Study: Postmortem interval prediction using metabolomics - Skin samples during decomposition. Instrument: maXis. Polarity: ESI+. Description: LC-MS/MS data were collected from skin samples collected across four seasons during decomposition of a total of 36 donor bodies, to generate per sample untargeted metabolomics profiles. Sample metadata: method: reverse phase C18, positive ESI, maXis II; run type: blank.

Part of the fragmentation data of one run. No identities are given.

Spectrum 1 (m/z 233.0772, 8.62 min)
[(117.0668 7) | (233.0795 100)]

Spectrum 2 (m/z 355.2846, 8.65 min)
[(108.9980 11) | (111.1081 9) | (133.0948 13) | (221.0762 8) | (222.0563 4) | (233.0756 11) | (242.8372 5) | (289.1718 8) | (313.1920 6) | (321.0739 3) | (331.2946 6) | (351.2099 4) | (353.2307 10) | (355.2812 100)]

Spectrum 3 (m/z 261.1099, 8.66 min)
[(260.0992 2) | (260.2195 6) | (260.9145 8) | (260.9749 7) | (261.0229 6) | (261.1081 100)]

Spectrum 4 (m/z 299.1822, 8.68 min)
[(165.0814 81) | (179.0794 49) | (253.1806 80) | (262.9937 39) | (265.1766 58) | (297.1647 100)]

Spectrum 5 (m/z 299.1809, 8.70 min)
[(184.8899 22) | (253.8824 9) | (299.1810 100)]

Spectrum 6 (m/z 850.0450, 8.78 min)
[(223.1375 10) | (245.9447 9) | (283.2697 11) | (337.0718 8) | (419.1988 7) | (431.9223 11) | (525.4426 8) | (655.9686 8) | (675.9836 14) | (807.8581 10) | (807.9974 100) | (809.0053 32) | (809.9431 13) | (850.0475 61)]

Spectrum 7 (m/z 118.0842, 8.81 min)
[(117.1337 11) | (118.0614 4) | (118.0873 100)]

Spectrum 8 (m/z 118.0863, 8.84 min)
[(117.9569 13) | (118.0846 100)]

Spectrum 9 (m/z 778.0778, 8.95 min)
[(115.1134 16) | (117.0765 14) | (187.1512 18) | (233.1871 14) | (430.9438 14) | (534.3387 14) | (582.9859 14) | (616.3836 18) | (677.5336 14) | (693.8860 25) | (693.9548 40) | (694.0120 100) | (694.8824 16) | (778.0824 17)]

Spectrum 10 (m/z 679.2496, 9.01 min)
[(337.1048 50) | (338.0997 7) | (365.1353 100) | (366.1393 16) | (367.1425 2)]

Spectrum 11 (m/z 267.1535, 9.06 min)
[(97.0954 18) | (128.0505 17) | (209.1020 22) | (233.0263 21) | (264.9679 20) | (265.1308 27) | (267.1528 100)]

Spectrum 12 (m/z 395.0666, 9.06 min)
[(213.1628 15) | (233.0700 11) | (272.9339 13) | (326.9986 12) | (337.1019 100) | (337.3590 20) | (338.0966 29) | (338.1428 4) | (393.2295 9) | (393.3084 29)]

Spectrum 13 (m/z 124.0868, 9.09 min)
[(123.9604 10) | (124.0481 12) | (124.0888 100)]

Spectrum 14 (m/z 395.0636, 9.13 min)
[(145.1006 14) | (311.1476 10) | (321.3093 9) | (322.1250 10) | (329.1850 7) | (335.9812 10) | (337.0494 11) | (337.1053 100) | (338.1173 13) | (351.1845 5) | (377.3540 9) | (378.2148 13) | (391.1260 7) | (392.4236 13)]

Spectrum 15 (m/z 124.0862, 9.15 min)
[(123.3721 4) | (123.9528 14) | (124.0874 100)]

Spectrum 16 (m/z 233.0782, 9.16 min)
[(177.0505 10) | (233.0784 100)]

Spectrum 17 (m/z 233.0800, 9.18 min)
[(76.4711 13) | (233.0792 100)]

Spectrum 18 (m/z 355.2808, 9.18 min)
[(148.0884 16) | (289.1128 3) | (355.2764 100)]

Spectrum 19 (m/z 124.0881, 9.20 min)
[(123.0896 14) | (124.0823 100)]

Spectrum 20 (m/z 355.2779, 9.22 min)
[(199.0950 100) | (222.0514 46) | (339.2473 37) | (353.2677 60)]

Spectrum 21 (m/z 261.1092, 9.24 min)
[(192.9410 100) | (205.0915 76)]

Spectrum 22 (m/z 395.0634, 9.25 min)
[(136.9527 16) | (287.2677 11) | (337.0950 100) | (338.1116 30) | (338.1783 5) | (377.3079 9) | (378.3421 16)]

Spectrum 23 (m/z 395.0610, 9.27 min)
[(110.8793 11) | (114.0923 13) | (205.0072 11) | (335.1376 16) | (337.0454 9) | (337.0986 100) | (337.9931 14) | (338.0966 16) | (339.1092 7) | (354.7896 11) | (357.9279 9) | (371.4271 10) | (377.2679 14) | (393.2983 7)]

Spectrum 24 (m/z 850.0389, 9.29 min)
[(199.0948 11) | (233.1731 9) | (251.1603 11) | (291.2219 12) | (337.1016 26) | (339.9440 9) | (365.1431 17) | (451.9499 9) | (563.9550 12) | (807.7565 9) | (807.8842 12) | (808.0026 100) | (809.0217 17) | (850.0359 41)]

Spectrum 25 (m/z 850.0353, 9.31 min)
[(115.0709 9) | (157.1318 9) | (175.1207 12) | (237.9501 14) | (253.9425 10) | (299.8994 10) | (431.9259 16) | (544.9377 14) | (591.4895 10) | (675.9752 14) | (697.9470 10) | (701.6390 9) | (807.9107 25) | (808.0126 100)]

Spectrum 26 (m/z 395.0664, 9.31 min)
[(95.0863 27) | (110.1096 30) | (157.1071 31) | (171.1158 22) | (205.0914 13) | (224.9578 19) | (238.0656 21) | (250.1573 17) | (261.1266 15) | (337.1049 100) | (337.2100 26) | (338.0763 25) | (338.1196 23) | (393.1856 15)]

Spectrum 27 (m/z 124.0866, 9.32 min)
[(116.9645 3) | (124.0881 100)]

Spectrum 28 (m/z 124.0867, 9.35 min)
[(115.9575 15) | (124.0840 100)]

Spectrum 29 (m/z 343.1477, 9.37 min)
[(105.0324 13) | (163.0772 100) | (164.0669 18) | (165.1378 4) | (223.0931 10) | (225.8088 5) | (265.8532 10) | (297.8843 8) | (298.2240 8) | (326.0174 14) | (341.1938 14) | (341.2191 12) | (343.1499 17)]

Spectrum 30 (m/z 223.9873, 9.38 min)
[(142.9369 26) | (177.9184 19) | (177.9448 30) | (182.9623 17) | (184.9829 24) | (200.9703 100) | (201.9728 31) | (202.9686 18)]

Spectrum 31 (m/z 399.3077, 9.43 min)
[(233.0791 16) | (337.0987 14) | (396.9601 10) | (399.3064 100)]

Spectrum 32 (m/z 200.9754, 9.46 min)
[(155.9745 22) | (159.9481 26) | (179.9670 17) | (187.0387 6) | (196.9616 28) | (200.9747 100)]

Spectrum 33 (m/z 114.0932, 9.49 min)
[(101.5057 11) | (104.9086 7) | (114.0912 100)]

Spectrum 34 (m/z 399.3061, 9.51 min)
[(85.0880 100) | (159.2039 39) | (199.0472 60) | (213.0429 51) | (315.1698 44) | (334.2019 71) | (337.0338 53) | (337.1178 76) | (338.1082 26) | (338.1811 14) | (357.1853 62) | (381.1586 56) | (397.3175 27) | (397.3598 37)]

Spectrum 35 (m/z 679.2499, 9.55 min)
[(337.1043 50) | (338.1090 11) | (339.1031 2) | (365.1343 100) | (366.0823 4) | (366.1355 22) | (367.1392 4) | (367.1725 2) | (368.1343 2)]

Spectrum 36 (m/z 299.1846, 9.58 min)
[(175.1615 11) | (214.0793 16) | (253.1790 6) | (297.2481 15) | (299.1847 100)]

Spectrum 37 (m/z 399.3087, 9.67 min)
[(177.9830 34) | (191.1431 100) | (233.0803 43) | (337.0775 68) | (337.0970 72) | (338.0752 74) | (338.1156 42) | (339.1167 66) | (369.2306 25) | (375.1992 60) | (397.3234 77)]

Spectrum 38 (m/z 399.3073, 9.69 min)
[(135.1110 6) | (177.0002 33) | (338.0924 33) | (341.1930 9) | (369.8066 13) | (396.3771 13) | (397.3275 28) | (399.3118 100)]

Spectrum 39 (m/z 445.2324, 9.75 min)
[(179.0751 20) | (224.0586 11) | (289.0929 17) | (290.1145 16) | (333.1004 11) | (391.1643 4) | (399.7477 5) | (440.3786 6) | (443.3154 29) | (443.4422 13) | (445.2259 100)]

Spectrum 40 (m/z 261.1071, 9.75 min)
[(167.0207 41) | (184.0993 100) | (225.1527 76)]

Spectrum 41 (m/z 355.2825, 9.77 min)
[(245.2016 6) | (284.2918 6) | (286.9788 8) | (296.1658 5) | (297.1415 8) | (319.2194 11) | (331.2735 9) | (353.2396 8) | (353.2620 17) | (355.2773 100)]

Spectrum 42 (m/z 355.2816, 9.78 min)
[(279.2213 4) | (315.1911 7) | (355.2834 100)]

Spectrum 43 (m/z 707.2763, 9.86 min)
[(337.0761 11) | (349.0929 9) | (365.0811 20) | (365.1323 100) | (366.0277 12) | (366.1361 48) | (367.0457 5) | (367.1024 5) | (390.2499 5) | (406.9791 5) | (482.4227 7) | (543.0049 8) | (579.8944 5) | (579.9805 12)]

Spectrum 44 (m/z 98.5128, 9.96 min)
[(74.9356 15) | (79.9946 39) | (87.0008 100) | (87.8749 22) | (88.0056 48) | (89.0111 45) | (90.9527 31) | (97.0098 53)]

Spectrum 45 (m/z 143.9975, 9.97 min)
[(84.9543 49) | (101.9343 50) | (108.9632 43) | (114.9541 100) | (115.9469 29) | (115.9663 44) | (116.9742 70) | (117.9826 85) | (121.9665 85) | (132.9420 35) | (132.9703 85) | (133.9714 29) | (135.9707 38) | (135.9930 37)]

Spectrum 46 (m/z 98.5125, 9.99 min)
[(87.0090 71) | (88.0076 91) | (90.9305 77) | (90.9430 78) | (96.0102 100)]
